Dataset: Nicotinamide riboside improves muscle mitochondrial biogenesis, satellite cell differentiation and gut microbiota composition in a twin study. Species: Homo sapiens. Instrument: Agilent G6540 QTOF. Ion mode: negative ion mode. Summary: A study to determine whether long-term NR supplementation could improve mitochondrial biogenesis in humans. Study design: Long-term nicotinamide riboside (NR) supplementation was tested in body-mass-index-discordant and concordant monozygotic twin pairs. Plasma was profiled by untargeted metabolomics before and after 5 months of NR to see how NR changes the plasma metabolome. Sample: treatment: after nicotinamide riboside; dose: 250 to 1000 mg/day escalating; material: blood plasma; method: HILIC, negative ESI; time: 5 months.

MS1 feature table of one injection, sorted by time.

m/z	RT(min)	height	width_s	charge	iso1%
813.013	2.98	7.5e2	9	-	-
534.999	2.99	8.9e2	23	-	-
461.001	2.99	8.3e2	8	-	-
593.002	2.99	7.9e2	34	-	-
767.007	2.99	7.8e2	10	-	-
746.998	2.99	7.5e2	6	-	-
314.991	3.00	1.1e3	17	-	-
408.992	3.00	1.0e3	14	-	-
368.990	3.00	9.4e2	14	-	-
330.999	3.00	8.8e2	12	-	-
192.991	3.00	8.2e2	6	-	-
665.001	3.00	7.9e2	32	-	-
412.991	3.00	7.9e2	7	-	-
340.999	3.01	1.1e3	4	-	-
601.005	3.01	9.7e2	6	-	-
500.994	3.01	9.4e2	27	-	-
612.996	3.01	9.1e2	15	-	-
562.993	3.01	8.7e2	4	-	-
658.995	3.01	8.1e2	16	-	-
635.008	3.01	7.8e2	6	-	-
376.991	3.02	1.1e3	15	-	-
344.986	3.02	1.1e3	19	-	-
455.000	3.02	9.0e2	11	-	-
695.003	3.02	8.8e2	10	-	-
332.999	3.02	8.7e2	13	-	-
663.002	3.02	8.0e2	23	-	-
748.999	3.02	7.5e2	32	-	-
536.998	3.03	1.1e3	24	-	-
274.994	3.03	9.5e2	14	-	-
590.992	3.03	9.3e2	17	-	-
396.991	3.03	9.2e2	15	-	-
348.992	3.03	8.8e2	14	-	-
180.990	3.03	8.5e2	15	-	-
502.996	3.03	8.4e2	12	-	-
697.001	3.03	7.8e2	10	-	-
883.009	3.03	7.5e2	15	-	-
523.000	3.04	9.3e2	8	-	-
619.000	3.04	9.0e2	11	-	-
498.996	3.04	9.0e2	15	-	-
599.002	3.04	8.2e2	10	-	-
530.998	3.04	7.8e2	6	-	-
324.995	3.05	1.1e3	8	-	-
621.001	3.05	9.2e2	24	-	-
649.002	3.05	8.1e2	8	-	-
735.003	3.05	7.7e2	12	-	-
476.988	3.05	7.7e2	8	-	-
719.000	3.05	7.5e2	23	-	-
761.004	3.06	9.0e2	6	-	-
400.998	3.06	8.9e2	12	-	-
653.006	3.06	8.8e2	6	-	-
378.999	3.06	8.7e2	7	-	-
563.000	3.06	8.2e2	4	-	-
683.006	3.06	8.1e2	13	-	-
713.001	3.06	7.7e2	20	-	-
506.997	3.06	7.7e2	6	-	-
334.991	3.07	1.1e3	7	-	-
715.003	3.07	9.8e2	10	-	-
435.002	3.07	9.3e2	6	-	-
262.995	3.07	9.0e2	21	-	-
296.997	3.07	8.9e2	13	-	-
640.998	3.07	8.4e2	11	-	-
474.998	3.07	8.3e2	2	-	-
617.000	3.07	8.1e2	30	-	-
591.004	3.07	7.5e2	4	-	-
113.989	3.08	1.0e3	9	-	-
582.996	3.08	9.3e2	13	-	-
579.000	3.08	9.1e2	21	-	-
486.996	3.08	8.9e2	10	-	-
514.998	3.08	8.3e2	25	-	-
757.002	3.08	8.1e2	7	-	-
400.990	3.09	1.0e3	9	-	-
659.008	3.09	9.2e2	5	-	-
338.997	3.09	8.5e2	8	-	-
447.000	3.09	8.5e2	12	-	-
571.002	3.09	8.3e2	10	-	-
891.007	3.09	8.0e2	6	-	-
424.991	3.09	7.9e2	4	-	-
556.995	3.09	7.6e2	7	-	-
300.993	3.10	1.1e3	21	-	-
532.991	3.10	9.3e2	4	-	-
374.993	3.10	9.3e2	6	-	-
538.994	3.10	9.0e2	15	-	-
763.006	3.10	8.6e2	11	-	-
636.994	3.10	8.6e2	6	-	-
426.987	3.10	8.5e2	11	-	-
536.996	3.10	8.0e2	6	-	-
594.996	3.10	7.9e2	31	-	-
346.996	3.10	7.9e2	5	-	-
494.987	3.10	7.8e2	7	-	-
458.992	3.11	1.1e3	39	-	-
340.993	3.11	9.6e2	6	-	-
432.997	3.11	8.1e2	9	-	-
793.008	3.11	8.0e2	10	-	-
496.995	3.11	7.9e2	10	-	-
460.996	3.11	7.8e2	11	-	-
442.990	3.11	7.7e2	6	-	-
522.995	3.13	8.7e2	9	-	-
733.008	3.13	8.7e2	26	-	-
362.992	3.13	7.7e2	5	-	-
474.992	3.13	7.6e2	4	-	-
504.998	3.14	8.4e2	12	-	-
818.999	3.14	8.0e2	10	-	-
1222.455	3.18	1.1e3	4	-	-
1390.377	3.19	1.1e3	4	-	-
1306.417	3.19	1.1e3	4	1	57
1474.336	3.20	1.1e3	4	-	-
120.928	3.25	7.6e2	2	-	-
501.001	3.27	1.1e3	4	-	-
318.986	3.27	1.1e3	5	-	-
194.989	3.27	8.7e2	2	-	-
272.996	3.27	8.2e2	6	-	-
782.283	3.27	8.2e2	4	-	-
653.005	3.27	7.7e2	6	-	-
1008.076	3.28	1.1e3	2	-	-
671.004	3.28	8.8e2	13	-	-
558.489	3.28	8.4e2	4	2	73
523.000	3.28	8.3e2	4	-	-
369.000	3.28	7.9e2	6	-	-
706.354	3.29	1.1e3	12	-	-
554.495	3.29	8.2e2	14	-	-
704.355	3.30	7.7e2	13	-	-
482.560	3.35	9.5e2	13	-	-
258.765	3.36	1.1e3	15	-	-
112.896	3.36	1.0e3	13	-	-
632.421	3.36	9.0e2	9	-	-
556.492	3.37	1.0e3	13	-	-
478.996	3.37	1.0e3	9	-	-
490.992	3.37	9.8e2	11	-	-
555.005	3.37	9.5e2	10	-	-
687.000	3.37	8.9e2	12	-	-
592.997	3.37	8.1e2	7	-	-
366.999	3.38	1.1e3	4	-	-
458.991	3.38	1.1e3	6	-	-
436.997	3.38	1.0e3	9	-	-
284.998	3.38	1.0e3	17	-	-
726.999	3.38	1.0e3	5	-	-
725.002	3.38	9.7e2	10	-	-
452.997	3.38	9.2e2	6	-	-
649.007	3.38	8.7e2	6	-	-
693.002	3.38	8.5e2	23	-	-
583.001	3.38	8.4e2	13	-	-
330.700	3.38	8.1e2	18	-	-
426.991	3.38	8.0e2	5	-	-
518.991	3.38	7.9e2	4	-	-
775.002	3.38	7.8e2	23	-	-
765.003	3.38	7.7e2	20	-	-
298.993	3.38	7.7e2	4	-	-
434.997	3.39	1.1e3	8	-	-
318.989	3.39	1.1e3	10	-	-
637.001	3.39	1.1e3	25	-	-
472.997	3.39	1.0e3	31	-	-
549.001	3.39	1.0e3	15	-	-
438.997	3.39	1.0e3	22	-	-
526.996	3.39	9.8e2	10	-	-
412.996	3.39	9.5e2	17	-	-
398.997	3.39	9.4e2	9	-	-
631.003	3.39	9.4e2	18	-	-
402.996	3.39	9.4e2	3	-	-
474.991	3.39	9.3e2	6	-	-
420.991	3.39	9.3e2	6	-	-
570.994	3.39	9.3e2	8	-	-
354.993	3.39	9.2e2	11	-	-
513.002	3.39	9.1e2	18	-	-
656.999	3.39	9.0e2	8	-	-
562.997	3.39	9.0e2	7	-	-
613.008	3.39	9.0e2	6	-	-
306.996	3.39	9.0e2	6	-	-
260.760	3.39	8.8e2	4	-	-
812.999	3.39	8.8e2	17	-	-
629.002	3.39	8.8e2	18	-	-
668.999	3.39	8.7e2	7	-	-
428.997	3.39	8.2e2	6	-	-
630.425	3.39	8.1e2	10	-	-
476.990	3.39	8.0e2	7	-	-
464.994	3.39	8.0e2	7	-	-
621.003	3.39	7.8e2	20	-	-
651.001	3.39	7.6e2	32	-	-
418.992	3.40	1.1e3	12	-	-
450.997	3.40	1.1e3	26	-	-
554.999	3.40	1.1e3	12	-	-
498.999	3.40	1.1e3	20	-	-
308.995	3.40	1.0e3	12	-	-
646.999	3.40	1.0e3	59	-	-
633.000	3.40	9.9e2	24	-	-
681.005	3.40	9.7e2	20	-	-
420.996	3.40	9.6e2	9	-	-
382.999	3.40	9.6e2	6	-	-
322.994	3.40	9.4e2	4	-	-
645.001	3.40	9.3e2	14	-	-
793.001	3.40	9.2e2	22	-	-
370.998	3.40	9.0e2	6	-	-
616.998	3.40	9.0e2	48	-	-
565.000	3.40	8.8e2	26	-	-
242.988	3.40	8.7e2	18	-	-
634.994	3.40	8.7e2	4	-	-
624.995	3.40	8.6e2	15	-	-
707.008	3.40	8.5e2	14	-	-
352.989	3.40	8.2e2	9	-	-
769.002	3.40	8.2e2	13	-	-
749.001	3.40	8.2e2	11	-	-
